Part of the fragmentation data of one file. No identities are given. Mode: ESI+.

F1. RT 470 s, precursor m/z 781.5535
86.096|0.03
125.000|0.01
146.982|0.06
184.073|1.00
576.509|0.01
598.490|0.04
722.478|0.02
781.562|0.02

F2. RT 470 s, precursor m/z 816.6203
62.036|0.01
184.073|1.00
191.181|0.02
269.809|0.01
308.743|0.01
548.492|0.02
557.583|0.02
629.000|0.02
758.571|0.11

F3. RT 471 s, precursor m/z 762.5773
71.086|0.03
81.070|0.04
83.086|0.04
95.086|0.05
97.101|0.04
109.101|0.04
123.117|0.03
184.073|0.20
185.077|0.08
186.078|0.08
237.221|0.05
324.253|0.03
577.519|1.00
578.522|0.04

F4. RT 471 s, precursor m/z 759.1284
86.096|0.02
184.073|1.00
185.077|0.06

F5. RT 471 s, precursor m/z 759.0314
86.096|0.02
184.073|1.00
185.077|0.04

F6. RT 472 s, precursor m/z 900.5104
84.002|0.12
146.982|0.50
231.938|0.13
414.394|0.14
597.483|0.70
709.925|0.14
721.476|0.54
780.549|1.00

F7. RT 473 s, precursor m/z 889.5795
70.028|0.04
77.971|0.04
121.102|0.04
184.073|1.00
405.807|0.06
578.182|0.04
620.070|0.05
629.552|0.87
758.566|0.08

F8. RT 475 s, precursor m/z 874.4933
86.096|0.09
146.982|0.40
283.020|0.21
315.154|0.11
325.854|0.09
395.418|0.09
512.765|0.09
549.479|0.12
571.468|0.48
627.258|0.12
695.458|0.44
754.534|1.00
779.462|0.10

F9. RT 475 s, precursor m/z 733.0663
86.096|0.02
184.073|1.00
185.077|0.04

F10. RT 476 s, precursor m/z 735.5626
86.097|0.03
87.100|0.01
104.107|0.02
125.000|0.01
184.073|1.00
185.077|0.34
186.078|0.27
187.081|0.03
735.566|0.04

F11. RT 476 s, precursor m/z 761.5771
86.096|0.02
125.000|0.01
184.073|1.00
185.077|0.34
186.078|0.25
187.081|0.04
341.305|0.02
577.519|0.14
761.581|0.04

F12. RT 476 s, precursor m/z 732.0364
86.096|0.02
184.073|1.00

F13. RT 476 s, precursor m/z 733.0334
86.096|0.02
184.073|1.00
185.077|0.04

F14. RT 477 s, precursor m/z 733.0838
86.096|0.02
184.073|1.00
185.077|0.05

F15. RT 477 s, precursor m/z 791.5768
86.096|0.02
184.074|1.00
185.077|0.11
604.534|0.02
605.540|0.02
606.543|0.10
650.527|0.09
733.557|0.02

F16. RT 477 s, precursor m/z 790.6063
81.070|0.02
86.096|0.02
95.085|0.02
184.073|1.00
603.534|0.03
604.539|0.06
605.542|0.25
649.520|0.09
732.565|0.03

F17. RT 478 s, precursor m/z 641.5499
67.055|0.39
81.070|0.59
95.086|0.56
100.936|0.41
206.868|0.46
355.323|0.93
487.518|0.48
488.961|0.48
641.550|1.00

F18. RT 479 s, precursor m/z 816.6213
86.096|0.01
184.073|1.00
186.973|0.01
214.776|0.01
255.272|0.01
631.560|0.02
758.563|0.07

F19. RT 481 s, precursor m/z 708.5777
102.923|0.02
184.074|0.59
185.077|0.21
186.078|0.11
250.252|0.05
262.253|1.00
280.265|0.09
528.510|0.09
546.525|0.03
708.576|0.13

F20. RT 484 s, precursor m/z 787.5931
86.096|0.02
184.073|1.00
185.077|0.33
186.078|0.23
187.081|0.03
603.535|0.14
787.590|0.03

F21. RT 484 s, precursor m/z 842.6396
63.088|0.04
115.089|0.03
176.926|0.04
184.073|1.00
371.786|0.05
392.439|0.05
800.948|0.05

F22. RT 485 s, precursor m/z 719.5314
81.070|0.01
86.096|0.03
184.073|1.00
185.077|0.16
186.078|0.07
539.522|0.01
576.506|0.07
577.509|0.06
578.513|0.24

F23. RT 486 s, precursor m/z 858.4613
97.064|0.04
132.984|0.05
180.093|0.04
184.072|0.06
275.174|0.04
362.700|0.04
433.496|0.05
434.712|0.05
540.226|0.04
543.115|0.05
760.487|1.00

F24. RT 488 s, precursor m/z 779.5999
86.097|0.02
92.126|0.02
127.913|0.02
184.073|1.00
185.078|0.15
186.078|0.02
223.084|0.02
585.182|0.02
638.523|0.07

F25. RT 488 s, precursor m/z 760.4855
86.096|0.02
184.073|1.00
185.077|0.21
186.078|0.07

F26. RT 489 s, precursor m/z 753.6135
86.097|0.02
184.073|1.00
753.606|0.03

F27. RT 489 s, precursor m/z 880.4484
127.309|0.10
132.391|0.11
133.522|0.09
198.536|0.10
209.732|0.09
214.929|0.09
483.349|0.11
760.488|1.00

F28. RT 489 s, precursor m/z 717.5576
69.070|0.02
81.070|0.03
83.086|0.03
95.086|0.04
97.101|0.03
121.101|0.03
135.117|0.03
184.073|0.69
185.077|0.05
237.222|0.03
265.253|0.03
266.256|0.02
575.504|0.09
576.507|1.00

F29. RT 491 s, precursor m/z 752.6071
86.097|0.02
184.073|1.00
752.606|0.02

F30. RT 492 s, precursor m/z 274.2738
112.037|0.01
178.786|0.01
274.274|1.00

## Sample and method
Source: Homo sapiens
Instrument: Thermo Q Exactive Orbitrap
Genotype: THEM6 knockout 1 (CRISPR)
Extract: butanol-methanol 1:1
Material: prostate cancer cells
Strain: 22Rv1
Sample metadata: chromatography: Reversed phase; Acquity CSH C18 (100 x 2.1mm, 1.7um); condition: 22rv1_T6_KO1
Project: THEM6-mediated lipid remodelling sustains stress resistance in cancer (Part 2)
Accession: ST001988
